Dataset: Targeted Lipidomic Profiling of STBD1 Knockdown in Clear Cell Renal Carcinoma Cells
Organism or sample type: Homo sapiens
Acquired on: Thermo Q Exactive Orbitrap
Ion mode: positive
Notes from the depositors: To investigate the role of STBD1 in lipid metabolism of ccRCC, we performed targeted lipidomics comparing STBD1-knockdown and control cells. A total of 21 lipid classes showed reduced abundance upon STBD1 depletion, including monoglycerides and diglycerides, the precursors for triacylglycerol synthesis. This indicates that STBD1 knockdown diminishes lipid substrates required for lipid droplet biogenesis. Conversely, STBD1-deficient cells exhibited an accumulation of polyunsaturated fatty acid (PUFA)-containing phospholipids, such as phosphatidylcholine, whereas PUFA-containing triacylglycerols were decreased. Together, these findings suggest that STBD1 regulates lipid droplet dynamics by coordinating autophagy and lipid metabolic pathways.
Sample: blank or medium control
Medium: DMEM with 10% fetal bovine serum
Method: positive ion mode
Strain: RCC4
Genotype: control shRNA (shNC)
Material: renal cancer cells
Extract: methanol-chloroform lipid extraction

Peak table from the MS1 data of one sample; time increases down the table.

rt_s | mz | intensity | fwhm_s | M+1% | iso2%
928 | 267.2318 | 2.9e4 | 156 | - | -
928 | 547.4722 | 2.8e4 | 7 | - | -
928 | 327.2165 | 2.7e4 | 28 | - | -
928 | 478.8441 | 2.3e4 | 100 | - | -
928 | 585.4773 | 1.8e4 | 70 | - | -
930 | 576.5072 | 7.2e4 | 13 | - | -
930 | 1419.0086 | 4.8e4 | 8 | 72 | 40
930 | 1423.9615 | 4.0e4 | 15 | 84 | -
930 | 928.7731 | 3.3e4 | 16 | 80 | -
930 | 1445.9422 | 2.7e4 | 11 | - | -
930 | 1447.9567 | 1.8e4 | 23 | - | -
931 | 718.8166 | 2.7e5 | 7 | 57 | -
931 | 1445.0224 | 7.7e4 | 10 | 106 | -
931 | 1427.9956 | 7.4e4 | 10 | 84 | 35
931 | 1449.9766 | 7.2e4 | 10 | 86 | -
931 | 1471.9569 | 4.2e4 | 10 | 81 | -
931 | 847.6799 | 2.8e4 | 13 | - | -
931 | 573.4885 | 2.3e4 | 21 | - | -
933 | 1494.9440 | 3.1e4 | 8 | - | -
934 | 694.6139 | 2.2e5 | 5 | - | -
934 | 620.6710 | 1.2e5 | 7 | - | -
934 | 1471.0387 | 6.0e4 | 10 | 92 | 35
934 | 1455.0162 | 4.7e4 | 10 | - | -
934 | 1497.9738 | 3.7e4 | 10 | 83 | -
934 | 1058.8722 | 2.2e4 | 10 | - | -
934 | 641.5120 | 2.1e4 | 10 | - | -
934 | 1032.8561 | 1.7e4 | 8 | - | -
936 | 728.6185 | 2.7e5 | 5 | 49 | 12
936 | 723.6635 | 1.2e5 | 5 | 54 | -
936 | 797.6635 | 7.8e4 | 15 | 63 | -
936 | 792.7080 | 7.8e4 | 13 | 63 | -
936 | 744.5923 | 7.7e4 | 5 | 48 | -
936 | 1475.9936 | 6.1e4 | 8 | 88 | -
936 | 385.3474 | 5.2e4 | 8 | - | -
936 | 473.2650 | 5.1e4 | 15 | 32 | -
936 | 367.3360 | 3.8e4 | 15 | - | -
936 | 599.5043 | 3.6e4 | 10 | - | -
936 | 759.6476 | 2.6e4 | 13 | - | -
936 | 1519.9580 | 2.5e4 | 13 | 101 | -
938 | 744.8321 | 2.4e4 | 15 | - | -
939 | 823.6788 | 7.1e4 | 10 | 57 | -
939 | 818.7236 | 6.6e4 | 13 | 70 | -
939 | 849.6942 | 5.8e4 | 20 | - | -
941 | 899.7107 | 8.1e4 | 8 | 61 | -
941 | 873.6945 | 4.8e4 | 15 | - | -
941 | 868.7398 | 4.6e4 | 7 | - | -
941 | 731.7138 | 2.5e4 | 57 | - | -
943 | 369.3514 | 1.5e5 | 6 | 32 | -
943 | 894.7547 | 9.2e4 | 8 | 53 | -
943 | 785.6633 | 6.3e4 | 11 | 62 | -
943 | 272.9697 | 4.3e4 | 162 | - | -
943 | 209.1536 | 3.3e4 | 121 | - | -
943 | 412.8533 | 2.6e4 | 103 | - | -
943 | 557.4459 | 2.6e4 | 118 | - | -
943 | 209.1171 | 1.9e4 | 31 | - | -
943 | 688.5206 | 1.8e4 | 23 | - | -
943 | 213.1483 | 1.8e4 | 16 | - | -
943 | 298.2740 | 1.8e4 | 38 | - | -
944 | 1318.3817 | 3.9e5 | 7 | 102 | 81
944 | 1317.3813 | 2.9e5 | 5 | - | -
944 | 294.9517 | 1.5e5 | 189 | - | -
944 | 920.7696 | 7.3e4 | 10 | 89 | -
944 | 925.7261 | 7.1e4 | 10 | 58 | -
944 | 252.2320 | 2.6e4 | 54 | - | -
944 | 211.1327 | 2.2e4 | 44 | - | -
944 | 344.3159 | 2.0e4 | 33 | - | -
944 | 257.2666 | 1.9e4 | 41 | - | -
944 | 328.3209 | 1.8e4 | 51 | - | -
944 | 614.8186 | 1.8e4 | 12 | - | -
946 | 780.7079 | 8.1e4 | 10 | 69 | -
946 | 801.8530 | 4.9e4 | 10 | - | -
946 | 584.4736 | 4.6e4 | 139 | - | -
946 | 231.1225 | 2.2e4 | 13 | - | -
946 | 1470.9435 | 2.0e4 | 7 | - | -
948 | 946.7863 | 9.6e4 | 8 | 77 | -
948 | 951.7408 | 8.1e4 | 8 | 62 | -
948 | 972.8013 | 8.0e4 | 8 | 73 | -
948 | 977.7576 | 6.8e4 | 10 | 73 | -
948 | 806.7232 | 6.6e4 | 13 | 68 | -
948 | 1421.0222 | 4.7e4 | 10 | 78 | -
948 | 1426.9809 | 3.7e4 | 11 | - | -
948 | 732.8320 | 2.8e4 | 8 | - | -
948 | 1447.9591 | 2.2e4 | 10 | - | -
949 | 575.5038 | 2.4e5 | 11 | 41 | -
949 | 1447.0377 | 1.6e5 | 10 | 83 | 36
949 | 1430.0117 | 1.4e5 | 10 | 86 | 41
949 | 1451.9935 | 1.3e5 | 11 | 89 | 52
949 | 811.6789 | 7.9e4 | 11 | 48 | -
949 | 1473.9729 | 7.7e4 | 10 | 84 | -
949 | 502.3166 | 7.0e4 | 49 | - | -
949 | 1495.9572 | 4.7e4 | 13 | 124 | -
949 | 1403.9964 | 4.5e4 | 10 | 81 | 44
949 | 643.5283 | 2.2e4 | 10 | - | -
949 | 352.2459 | 2.2e4 | 28 | - | -
951 | 601.5195 | 2.6e5 | 10 | 39 | -
951 | 827.8694 | 2.0e5 | 7 | 72 | -
951 | 875.7099 | 1.4e5 | 8 | 57 | -
951 | 1473.0536 | 1.2e5 | 11 | 88 | -
951 | 1456.0273 | 1.1e5 | 10 | 80 | -
951 | 1478.0089 | 1.1e5 | 11 | 92 | -
951 | 1499.9900 | 7.0e4 | 10 | 85 | 47
951 | 844.7393 | 6.4e4 | 20 | 54 | -
951 | 1521.9738 | 4.1e4 | 15 | 128 | -
951 | 641.5119 | 2.3e4 | 10 | - | -
952 | 870.7549 | 1.8e5 | 13 | 55 | -
952 | 832.7394 | 4.8e4 | 11 | 55 | -
952 | 483.4085 | 4.3e4 | 78 | - | -
952 | 757.6684 | 3.7e4 | 6 | - | -
952 | 837.6951 | 3.5e4 | 11 | 58 | -
952 | 858.7548 | 3.5e4 | 15 | - | -
952 | 891.6839 | 3.1e4 | 11 | - | -
952 | 392.2877 | 3.0e4 | 72 | - | -
952 | 372.3473 | 2.5e4 | 33 | - | -
952 | 863.7100 | 2.3e4 | 13 | - | -
954 | 627.5352 | 2.7e4 | 15 | - | -
954 | 707.4918 | 2.5e4 | 82 | - | -
954 | 722.5282 | 2.4e4 | 57 | - | -
954 | 469.3926 | 2.4e4 | 41 | - | -
954 | 421.3521 | 2.4e4 | 31 | - | -
954 | 596.5980 | 2.2e4 | 54 | - | -
954 | 241.2217 | 2.0e4 | 105 | - | -
956 | 815.6530 | 1.1e5 | 6 | 58 | -
956 | 836.7704 | 6.5e4 | 6 | - | -
956 | 228.1049 | 6.3e4 | 55 | - | -
956 | 549.4882 | 6.0e4 | 20 | 48 | -
956 | 878.8179 | 5.9e4 | 5 | - | -
956 | 262.2528 | 3.3e4 | 49 | - | -
956 | 353.2674 | 2.6e4 | 106 | - | -
956 | 309.2059 | 2.5e4 | 64 | - | -
956 | 540.5354 | 2.4e4 | 65 | - | -
956 | 371.2429 | 2.1e4 | 101 | - | -
956 | 296.2301 | 2.0e4 | 54 | - | -
956 | 242.2475 | 2.0e4 | 28 | - | -
956 | 380.3369 | 1.9e4 | 44 | - | -
956 | 1004.7761 | 1.8e4 | 15 | - | -
956 | 356.2791 | 1.8e4 | 32 | - | -
957 | 1377.3851 | 3.4e5 | 5 | - | -
957 | 1393.4008 | 3.2e5 | 5 | 72 | 47
957 | 896.7706 | 3.0e5 | 11 | 62 | -
957 | 901.7256 | 2.5e5 | 13 | 61 | -
957 | 1391.4006 | 1.9e5 | 5 | 115 | -
957 | 841.6691 | 7.0e4 | 10 | 85 | -
957 | 1097.9130 | 6.0e4 | 6 | - | -
957 | 789.8523 | 6.0e4 | 6 | - | -
957 | 589.5190 | 5.7e4 | 8 | - | -
957 | 998.8166 | 5.4e4 | 8 | 58 | -
957 | 384.3342 | 5.0e4 | 83 | - | -
957 | 917.7001 | 4.9e4 | 18 | - | -
957 | 658.5103 | 4.8e4 | 85 | 39 | -
957 | 265.2160 | 4.3e4 | 54 | - | -
957 | 237.2211 | 3.9e4 | 59 | - | -
957 | 904.8317 | 3.6e4 | 13 | - | -
957 | 408.3683 | 3.5e4 | 33 | - | -
957 | 1461.0518 | 3.4e4 | 11 | - | -
957 | 890.8170 | 3.2e4 | 8 | - | -
957 | 311.2577 | 3.2e4 | 50 | - | -
957 | 275.2774 | 3.0e4 | 34 | - | -
957 | 536.5770 | 3.0e4 | 31 | - | -
957 | 280.2351 | 2.7e4 | 33 | - | -
957 | 207.1742 | 2.6e4 | 31 | - | -
957 | 225.1847 | 2.4e4 | 44 | - | -
957 | 310.2357 | 2.3e4 | 47 | - | -
957 | 213.1846 | 1.9e4 | 16 | - | -
957 | 369.2987 | 1.7e4 | 29 | - | -
957 | 275.2005 | 1.7e4 | 34 | - | -
959 | 206.8938 | 3.4e4 | 23 | - | -
959 | 1445.0291 | 3.3e4 | 6 | - | -
959 | 1466.0085 | 3.1e4 | 6 | - | -
959 | 699.4944 | 2.8e4 | 60 | - | -
959 | 388.2541 | 2.6e4 | 26 | - | -
959 | 541.4506 | 2.5e4 | 52 | - | -
959 | 217.1058 | 2.4e4 | 26 | - | -
959 | 580.5383 | 2.3e4 | 41 | - | -
959 | 568.5670 | 2.2e4 | 41 | - | -
959 | 297.2060 | 2.1e4 | 47 | - | -
959 | 229.1072 | 2.1e4 | 79 | - | -
959 | 721.4759 | 2.1e4 | 37 | - | -
959 | 268.2268 | 2.0e4 | 13 | - | -
960 | 851.7101 | 3.6e5 | 11 | 59 | 18
960 | 867.6845 | 4.5e4 | 10 | 72 | -
960 | 281.2474 | 4.0e4 | 57 | - | -
962 | 648.7018 | 1.4e5 | 10 | - | -
962 | 736.5487 | 6.9e4 | 8 | 43 | -
962 | 363.3104 | 2.3e4 | 46 | - | -
962 | 930.7894 | 2.3e4 | 10 | - | -
962 | 207.1379 | 1.7e4 | 32 | - | -
964 | 369.3516 | 1.7e5 | 6 | 32 | -
964 | 910.7862 | 7.5e4 | 8 | 74 | -
964 | 893.6996 | 6.2e4 | 10 | 66 | -
964 | 884.7717 | 5.2e4 | 10 | - | -
964 | 915.7422 | 4.7e4 | 6 | - | -
964 | 956.8617 | 4.0e4 | 13 | - | -
964 | 428.3847 | 4.0e4 | 15 | - | -
964 | 889.7268 | 4.0e4 | 7 | - | -
964 | 276.1958 | 3.6e4 | 72 | - | -
964 | 1475.9861 | 3.6e4 | 10 | 80 | -
964 | 258.2790 | 3.0e4 | 52 | - | -
964 | 930.8449 | 2.6e4 | 18 | - | -
964 | 485.4680 | 2.6e4 | 37 | - | -
964 | 502.3742 | 2.3e4 | 41 | - | -
964 | 399.3469 | 2.2e4 | 80 | - | -
964 | 327.2893 | 2.2e4 | 50 | - | -
964 | 941.7565 | 2.2e4 | 6 | - | -
964 | 419.3156 | 2.1e4 | 36 | - | -
964 | 272.2582 | 2.0e4 | 11 | - | -
965 | 948.8020 | 3.9e5 | 6 | 81 | -
965 | 953.7572 | 2.7e5 | 6 | 55 | -
965 | 1475.0679 | 1.3e5 | 8 | 89 | 42
965 | 1000.8329 | 1.1e5 | 8 | 84 | -
965 | 1458.0438 | 1.1e5 | 10 | 77 | 46
965 | 1406.0113 | 1.0e5 | 6 | 74 | 38
965 | 943.7154 | 9.8e4 | 5 | 60 | -
965 | 1480.0246 | 8.6e4 | 13 | 107 | 52
965 | 1449.0535 | 8.6e4 | 10 | 80 | 43
965 | 974.8168 | 8.4e4 | 15 | 90 | -
965 | 1427.9937 | 7.4e4 | 10 | 93 | -
965 | 473.2648 | 7.3e4 | 11 | - | -
965 | 1432.0271 | 6.6e4 | 10 | 72 | -
965 | 1454.0079 | 6.6e4 | 10 | 68 | -
965 | 1502.0059 | 6.5e4 | 8 | 73 | 59
965 | 979.7729 | 5.4e4 | 15 | 77 | -
965 | 579.5350 | 5.0e4 | 55 | - | -
965 | 969.7321 | 4.9e4 | 8 | - | -
965 | 1026.8490 | 4.4e4 | 8 | - | -
965 | 314.2770 | 4.0e4 | 34 | - | -
965 | 554.5875 | 4.0e4 | 85 | - | -
965 | 1449.9729 | 3.9e4 | 10 | 83 | -
965 | 285.2423 | 3.8e4 | 52 | - | -
965 | 1072.9100 | 3.8e4 | 8 | - | -
965 | 439.3823 | 3.8e4 | 87 | - | -
965 | 245.1382 | 3.2e4 | 50 | - | -
965 | 211.1691 | 2.4e4 | 78 | - | -
965 | 372.3471 | 2.4e4 | 13 | - | -
965 | 443.4209 | 2.1e4 | 42 | - | -
965 | 577.4218 | 1.8e4 | 39 | - | -
965 | 290.2112 | 1.7e4 | 77 | - | -
967 | 808.7391 | 3.9e5 | 8 | 54 | 17
967 | 815.7825 | 3.5e5 | 5 | - | -
967 | 813.6943 | 2.6e5 | 8 | 41 | 14
967 | 782.7235 | 1.6e5 | 8 | 60 | -
967 | 787.6790 | 1.0e5 | 8 | 58 | -
967 | 1423.0376 | 9.2e4 | 8 | 75 | 34
967 | 1005.7891 | 7.6e4 | 10 | 58 | -
967 | 229.1433 | 4.8e4 | 36 | - | -
967 | 1523.9885 | 4.7e4 | 15 | 82 | -
967 | 299.2216 | 3.8e4 | 50 | - | -
967 | 992.8571 | 3.4e4 | 13 | - | -
967 | 1497.9698 | 3.2e4 | 8 | 81 | -
967 | 562.4024 | 2.9e4 | 50 | - | -
967 | 214.2527 | 2.2e4 | 36 | - | -
967 | 356.3523 | 2.1e4 | 13 | - | -
967 | 233.1534 | 2.1e4 | 57 | - | -
967 | 241.1432 | 1.9e4 | 13 | - | -
969 | 839.7099 | 2.3e5 | 8 | 57 | -
969 | 267.1953 | 7.7e4 | 55 | - | -
969 | 271.2266 | 7.4e4 | 105 | - | -
969 | 239.2247 | 6.0e4 | 116 | - | -
969 | 339.2893 | 5.6e4 | 34 | - | -
969 | 516.3324 | 5.4e4 | 31 | 51 | -
969 | 284.2946 | 5.0e4 | 52 | - | -
969 | 277.2161 | 4.9e4 | 90 | - | -
969 | 313.2372 | 4.2e4 | 154 | - | -
969 | 330.3366 | 3.6e4 | 23 | - | -
969 | 242.1204 | 3.5e4 | 33 | - | -
969 | 261.2210 | 3.3e4 | 23 | - | -
969 | 243.1589 | 2.9e4 | 23 | - | -
969 | 213.1121 | 2.9e4 | 133 | - | -
969 | 342.3085 | 2.7e4 | 33 | - | -
969 | 225.2090 | 2.5e4 | 10 | - | -
969 | 693.4450 | 2.4e4 | 13 | - | -
969 | 1472.9620 | 2.2e4 | 11 | - | -
969 | 355.2477 | 2.1e4 | 23 | - | -
969 | 585.4767 | 2.1e4 | 24 | - | -
969 | 279.0932 | 1.9e4 | 13 | - | -
969 | 307.1901 | 1.8e4 | 93 | - | -
969 | 257.1383 | 1.8e4 | 28 | - | -
969 | 352.3208 | 1.8e4 | 15 | - | -
969 | 465.4529 | 1.8e4 | 8 | - | -
970 | 1452.4040 | 3.4e5 | 7 | 106 | 90
970 | 1451.4028 | 2.1e5 | 7 | - | -
970 | 1466.4192 | 2.0e5 | 7 | 117 | 91
970 | 860.7706 | 1.8e5 | 14 | 68 | -
970 | 865.7257 | 1.1e5 | 7 | 47 | -
970 | 425.1976 | 8.8e4 | 131 | - | -
970 | 496.4212 | 6.7e4 | 287 | - | -
970 | 235.2055 | 5.8e4 | 124 | - | -
970 | 279.1590 | 4.8e4 | 24 | - | -
970 | 576.4181 | 4.6e4 | 33 | - | -
970 | 217.1069 | 3.1e4 | 8 | - | -
970 | 270.2426 | 3.1e4 | 49 | - | -
970 | 344.2278 | 2.9e4 | 31 | - | -
970 | 513.4194 | 2.8e4 | 50 | - | -
970 | 358.3678 | 2.7e4 | 54 | - | -
970 | 257.1745 | 2.7e4 | 21 | - | -
970 | 343.2479 | 2.3e4 | 57 | - | -
970 | 221.1534 | 2.2e4 | 57 | - | -
970 | 201.1121 | 1.8e4 | 21 | - | -
972 | 381.2976 | 3.7e4 | 41 | - | -
972 | 206.1903 | 2.6e4 | 57 | - | -
972 | 512.5041 | 2.4e4 | 34 | - | -
973 | 955.7721 | 3.9e5 | 5 | - | -
973 | 886.7859 | 1.3e5 | 6 | - | -
975 | 976.8327 | 1.5e5 | 16 | - | -
975 | 540.4471 | 1.3e5 | 11 | - | -
975 | 614.4837 | 1.2e5 | 34 | - | -
975 | 556.4420 | 1.1e5 | 29 | - | -
975 | 223.1691 | 7.1e4 | 137 | - | -
976 | 299.2580 | 3.8e5 | 6 | - | -
976 | 395.4051 | 3.7e5 | 8 | 40 | -
976 | 765.5780 | 3.5e5 | 285 | - | -
976 | 664.4571 | 3.4e5 | 9 | - | -
976 | 297.2423 | 3.1e5 | 77 | - | -
976 | 416.2150 | 2.5e5 | 9 | - | -
976 | 604.5381 | 2.3e5 | 6 | - | -
976 | 327.2529 | 2.0e5 | 298 | - | -
976 | 279.2317 | 1.9e5 | 116 | - | -
976 | 430.9138 | 1.8e5 | 11 | - | -
976 | 304.2995 | 1.6e5 | 13 | - | -
978 | 578.5229 | 4.0e5 | 8 | - | -
978 | 549.4879 | 3.8e5 | 6 | - | -
978 | 750.5588 | 3.1e5 | 9 | - | -
978 | 894.7107 | 2.6e5 | 8 | - | -
978 | 605.5506 | 2.4e5 | 11 | - | -
978 | 666.5069 | 2.2e5 | 11 | - | -
978 | 282.2789 | 2.1e5 | 11 | - | -
978 | 600.4678 | 1.8e5 | 11 | - | -
978 | 896.7173 | 1.5e5 | 9 | - | -
978 | 269.2468 | 1.2e5 | 11 | - | -
979 | 575.5031 | 1.7e5 | 9 | - | -
979 | 932.8637 | 1.7e5 | 8 | - | -
981 | 1002.8488 | 1.1e5 | 8 | - | -
981 | 944.8641 | 9.4e4 | 6 | - | -
981 | 939.8198 | 8.0e4 | 8 | - | -
981 | 407.3329 | 6.1e4 | 28 | - | -
983 | 288.9218 | 1.0e5 | 61 | - | -
983 | 912.8010 | 1.0e5 | 6 | - | -
983 | 921.7303 | 9.5e4 | 7 | 66 | -
983 | 984.8944 | 7.1e4 | 12 | - | -
983 | 970.8791 | 6.1e4 | 7 | - | -
984 | 955.7729 | 1.8e5 | 7 | - | -
984 | 977.8356 | 8.4e4 | 7 | - | -
984 | 554.5876 | 3.9e4 | 12 | - | -
984 | 353.1115 | 3.4e4 | 12 | - | -
984 | 208.8907 | 3.0e4 | 8 | - | -
984 | 233.1898 | 2.7e4 | 10 | - | -
984 | 328.2562 | 2.7e4 | 10 | - | -
984 | 388.2540 | 2.1e4 | 10 | - | -
984 | 221.1897 | 2.0e4 | 12 | - | -
986 | 785.6992 | 1.2e5 | 6 | - | -
986 | 665.4605 | 3.4e4 | 10 | - | -
986 | 540.5355 | 3.0e4 | 12 | - | -
986 | 252.2319 | 2.6e4 | 10 | - | -
986 | 513.4193 | 2.6e4 | 10 | - | -
986 | 275.2772 | 2.5e4 | 12 | - | -
986 | 699.4940 | 2.5e4 | 10 | - | -
986 | 251.1638 | 2.2e4 | 10 | - | -
986 | 342.3086 | 1.9e4 | 12 | - | -
986 | 477.3806 | 1.8e4 | 10 | - | -
988 | 893.7572 | 3.7e5 | 8 | 61 | 14
988 | 815.7101 | 3.0e5 | 8 | 46 | 17
988 | 697.5896 | 1.3e5 | 6 | 61 | -
988 | 775.8825 | 1.1e5 | 6 | - | -
988 | 563.5036 | 8.4e4 | 6 | - | -
988 | 883.7162 | 6.6e4 | 6 | 65 | -
988 | 857.7003 | 6.4e4 | 8 | - | -
988 | 537.4880 | 4.7e4 | 6 | - | -
988 | 811.7159 | 4.3e4 | 7 | - | -
988 | 526.2931 | 3.9e4 | 6 | - | -
988 | 488.3950 | 3.6e4 | 12 | - | -
988 | 956.8594 | 3.4e4 | 12 | - | -
988 | 250.1777 | 3.3e4 | 24 | - | -
988 | 568.5667 | 2.6e4 | 10 | - | -
988 | 421.3520 | 2.6e4 | 12 | - | -
988 | 327.2012 | 2.4e4 | 8 | - | -
989 | 983.8043 | 3.3e5 | 7 | 66 | -
989 | 1036.9266 | 8.4e4 | 7 | - | -
989 | 994.8789 | 6.7e4 | 7 | - | -
989 | 948.7496 | 5.1e4 | 10 | - | -
989 | 381.2974 | 4.5e4 | 13 | - | -
989 | 293.2108 | 4.3e4 | 12 | - | -
989 | 1008.8944 | 3.6e4 | 7 | - | -
989 | 485.4678 | 3.5e4 | 10 | - | -
989 | 227.2003 | 3.3e4 | 12 | - | -
989 | 684.2032 | 2.6e4 | 8 | - | -
989 | 241.2215 | 1.7e4 | 10 | - | -
991 | 1005.8650 | 6.8e4 | 6 | - | -
991 | 307.1899 | 1.9e4 | 10 | - | -
991 | 438.1968 | 1.8e4 | 10 | - | -
993 | 908.8069 | 2.6e5 | 5 | - | -
993 | 913.7621 | 2.0e5 | 10 | - | -
993 | 914.8177 | 1.9e5 | 13 | 69 | -
993 | 887.7467 | 1.3e5 | 5 | - | -
993 | 1010.9105 | 7.2e4 | 8 | - | -
993 | 832.7754 | 5.3e4 | 14 | - | -
993 | 206.1902 | 2.5e4 | 28 | - | -
994 | 942.8451 | 1.4e5 | 8 | - | -
994 | 522.5976 | 1.3e5 | 175 | - | -
994 | 502.2928 | 6.7e4 | 8 | - | -
994 | 355.2841 | 6.7e4 | 264 | - | -
994 | 362.9261 | 6.1e4 | 26 | - | -
